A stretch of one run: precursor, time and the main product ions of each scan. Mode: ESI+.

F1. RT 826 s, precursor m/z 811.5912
60.080 46
86.096 205
87.099 56
124.999 109
184.073 999
185.076 280
186.077 189

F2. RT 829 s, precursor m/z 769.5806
86.096 181
87.099 47
124.999 94
184.073 999
185.076 336
186.077 235

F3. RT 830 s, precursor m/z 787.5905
86.096 125
87.099 44
124.999 87
184.072 999
185.076 365
186.077 258

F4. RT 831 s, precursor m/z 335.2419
57.070 41
81.070 54
84.959 40
95.085 63
303.217 326
321.228 999
335.243 75

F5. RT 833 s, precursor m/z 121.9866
57.934 999
59.940 60
79.053 50
107.971 174

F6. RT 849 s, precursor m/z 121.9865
57.934 999
59.940 47
79.054 52
107.072 44
107.971 151

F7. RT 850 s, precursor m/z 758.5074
86.096 171
124.999 57
146.981 166
184.072 999

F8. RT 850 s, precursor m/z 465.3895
57.069 49
261.753 56
293.302 84
299.330 57
465.389 999

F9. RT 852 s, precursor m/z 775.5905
60.080 44
86.096 167
87.099 46
124.999 83
184.072 999
185.076 354
186.077 244
385.274 52
386.277 57

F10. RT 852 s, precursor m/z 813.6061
60.080 44
86.096 183
87.099 47
124.999 103
184.072 999
185.076 303
186.077 204

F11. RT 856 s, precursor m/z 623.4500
57.069 41
86.096 119
95.085 45
124.999 44
184.073 999
185.076 194
264.268 120
265.271 72

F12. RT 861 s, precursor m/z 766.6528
86.096 130
124.999 53
146.981 44
184.072 784
252.268 81
264.267 999
282.278 95

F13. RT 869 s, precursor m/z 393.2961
54.967 49
57.069 156
71.085 104
86.096 158
97.100 55
115.911 50
149.022 71
155.009 62
240.097 57
281.172 55
339.213 69
342.255 90
343.252 82
393.296 999

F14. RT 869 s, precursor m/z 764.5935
86.096 207
87.099 54
124.999 75
127.003 40
184.072 999
185.076 413
186.077 469
187.080 103

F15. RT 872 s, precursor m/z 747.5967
60.995 41
86.096 164
87.099 66
124.999 82
184.072 999
185.076 354
186.076 232
187.080 48
189.774 42
297.000 40

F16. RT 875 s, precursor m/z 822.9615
60.080 43
86.096 191
124.999 85
184.072 999
185.075 42
381.716 43
512.299 44

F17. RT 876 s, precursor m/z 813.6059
86.096 177
124.999 100
184.072 999
185.076 209
186.077 144

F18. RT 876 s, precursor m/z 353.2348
56.964 158
321.209 539
339.219 999
353.233 47

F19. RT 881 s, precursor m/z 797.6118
86.096 212
87.099 48
124.999 102
146.981 45
184.072 999
185.076 325
186.077 238

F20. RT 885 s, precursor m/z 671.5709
83.085 102
85.100 92
114.874 85
184.072 462
303.228 999
417.315 97

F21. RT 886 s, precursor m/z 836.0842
86.096 167
124.999 101
184.073 999
185.076 140

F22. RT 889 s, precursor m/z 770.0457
86.096 129
124.999 75
184.072 999
185.076 133

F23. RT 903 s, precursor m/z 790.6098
86.096 173
87.099 62
124.999 76
146.981 47
184.072 999
185.076 411
186.077 383
187.080 82

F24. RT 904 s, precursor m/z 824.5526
60.080 50
86.096 358
124.999 92
162.955 165
184.072 999
198.088 230

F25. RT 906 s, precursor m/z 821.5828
86.096 240
124.999 119
184.073 999
185.076 126
526.330 45

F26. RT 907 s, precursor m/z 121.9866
57.934 999
59.940 57
79.054 47
107.971 152

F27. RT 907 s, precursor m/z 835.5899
71.072 65
81.069 45
86.096 367
124.999 101
146.981 357
148.985 71
184.017 43
184.072 999
185.076 92
239.045 47
350.705 54
652.519 95

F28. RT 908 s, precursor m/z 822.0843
86.096 241
124.999 108
184.072 999
185.076 133
526.331 48

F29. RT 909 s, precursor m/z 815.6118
60.080 44
86.096 139
124.999 82
184.072 999
185.076 124
186.077 144
187.080 40

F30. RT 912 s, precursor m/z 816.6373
86.096 164
124.999 94
184.072 999
185.076 135

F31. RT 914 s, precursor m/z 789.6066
60.080 41
86.096 156
87.099 41
124.999 90
184.072 999
185.076 342
186.077 250

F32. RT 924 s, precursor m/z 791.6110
60.080 50
86.096 199
87.099 68
124.999 135
184.072 999
185.076 412
186.077 409
187.080 133
188.081 58
414.059 50

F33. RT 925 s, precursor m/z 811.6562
86.096 155
124.999 85
184.072 999
185.076 142

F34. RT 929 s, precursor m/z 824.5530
86.096 383
124.999 74
162.955 178
184.072 999
185.075 52

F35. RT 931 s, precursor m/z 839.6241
60.080 46
86.096 178
124.999 94
184.072 999
185.076 248
186.077 148

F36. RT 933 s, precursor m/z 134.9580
56.964 999
57.934 49
58.942 122
70.980 958
75.945 46
79.054 53
84.959 42
88.990 450
95.048 45
107.000 213

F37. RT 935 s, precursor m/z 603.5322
55.054 257
57.069 721
67.054 726
69.069 387
71.085 526
79.054 176
81.069 999
83.085 365
85.100 344
93.069 213
95.085 963
97.100 305
107.085 134
109.100 482
111.116 115
121.100 163
123.116 262
133.101 97
135.116 122
137.132 113
263.236 118
603.535 668

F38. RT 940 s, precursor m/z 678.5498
60.080 46
86.096 151
87.099 47
124.999 80
184.073 999
185.076 445
186.077 380
187.080 57

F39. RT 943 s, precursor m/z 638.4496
146.981 577
475.466 60
514.457 70
515.461 999

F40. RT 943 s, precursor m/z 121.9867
57.934 999
59.940 43
79.054 48
107.072 41
107.971 153

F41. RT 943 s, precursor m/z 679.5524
60.080 43
86.096 137
124.999 61
184.073 999
185.076 244
186.077 141

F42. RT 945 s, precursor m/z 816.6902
86.096 205
87.099 46
124.999 93
146.981 108
184.073 999
185.076 338
186.077 207

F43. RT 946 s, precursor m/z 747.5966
86.096 126
124.999 68
184.072 999
185.076 165
186.077 137
371.225 52

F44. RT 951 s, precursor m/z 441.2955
86.096 68
315.154 112
379.092 67
441.296 999

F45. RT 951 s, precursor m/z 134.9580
56.964 987
57.934 48
58.942 116
70.980 999
79.054 52
84.959 42
88.990 439
107.000 211

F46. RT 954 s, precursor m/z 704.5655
86.096 140
87.099 53
124.999 79
184.072 999
185.076 413
186.077 356
187.080 52

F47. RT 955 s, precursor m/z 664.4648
146.980 656
280.262 42
500.480 54
540.473 999
664.464 188

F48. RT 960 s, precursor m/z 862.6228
86.096 128
124.999 62
184.072 999
252.267 62
264.267 631
282.278 82
520.507 62

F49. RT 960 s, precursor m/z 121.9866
57.934 999
59.940 57
79.054 51
107.072 43
107.971 157

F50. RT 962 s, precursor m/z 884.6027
67.054 331
83.011 241
122.934 243
184.072 736
189.124 266
257.221 276
283.017 999
347.093 635
365.105 438
445.093 295
687.347 274
724.555 610
762.256 304
855.604 334

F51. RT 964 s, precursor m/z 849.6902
86.096 165
124.999 91
184.073 999
185.076 120
849.695 58

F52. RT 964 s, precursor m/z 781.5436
60.080 41
86.096 180
87.099 44
124.999 92
184.072 999
185.076 283
186.077 182

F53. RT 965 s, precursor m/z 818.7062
86.096 207
124.999 95
146.981 48
184.073 999
185.076 150
186.077 107

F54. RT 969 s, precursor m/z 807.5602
86.096 196
124.999 98
184.072 999
185.076 272
186.077 177

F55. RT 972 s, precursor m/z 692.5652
86.096 152
87.099 53
124.999 72
184.072 999
185.076 424
186.077 309
187.080 44

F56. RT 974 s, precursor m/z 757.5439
86.096 150
87.099 49
124.999 84
146.981 50
184.072 999
185.076 337
186.077 284
187.080 49

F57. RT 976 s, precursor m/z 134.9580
56.964 999
57.934 41
58.942 112
70.980 994
75.945 40
79.054 51
84.959 48
88.990 444
107.000 206

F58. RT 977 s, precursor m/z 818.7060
60.080 45
86.096 244
87.099 56
124.999 95
146.981 81
184.072 999
185.076 315
186.077 209

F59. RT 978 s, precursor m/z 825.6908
86.096 280
124.999 90
146.981 79
184.073 999
185.076 107

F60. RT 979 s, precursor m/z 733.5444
60.080 41
86.096 158
87.099 53
124.999 88
184.072 999
185.076 390
186.077 290
187.080 41

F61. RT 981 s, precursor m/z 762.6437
86.096 168
124.999 83
184.072 999
185.076 278
186.077 201

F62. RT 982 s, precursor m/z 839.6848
86.096 416
87.099 71
104.106 41
124.999 82
146.981 231
184.072 999
185.076 220
186.076 123
655.619 70
656.620 204
780.615 84

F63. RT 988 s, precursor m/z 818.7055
86.096 298
87.099 42
124.999 86
146.981 51
162.955 71
184.072 999
185.076 222
186.077 136

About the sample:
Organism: Homo sapiens
Mass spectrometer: Orbitrap Fusion Lumos
Study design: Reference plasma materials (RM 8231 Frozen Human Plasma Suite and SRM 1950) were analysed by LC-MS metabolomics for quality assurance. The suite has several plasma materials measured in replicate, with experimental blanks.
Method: C18 HSS T3, positive mode
Material: plasma (NIST RM 8231 suite)
Extract: cold ethanol protein precipitation
Group: suite 2 material B
Study: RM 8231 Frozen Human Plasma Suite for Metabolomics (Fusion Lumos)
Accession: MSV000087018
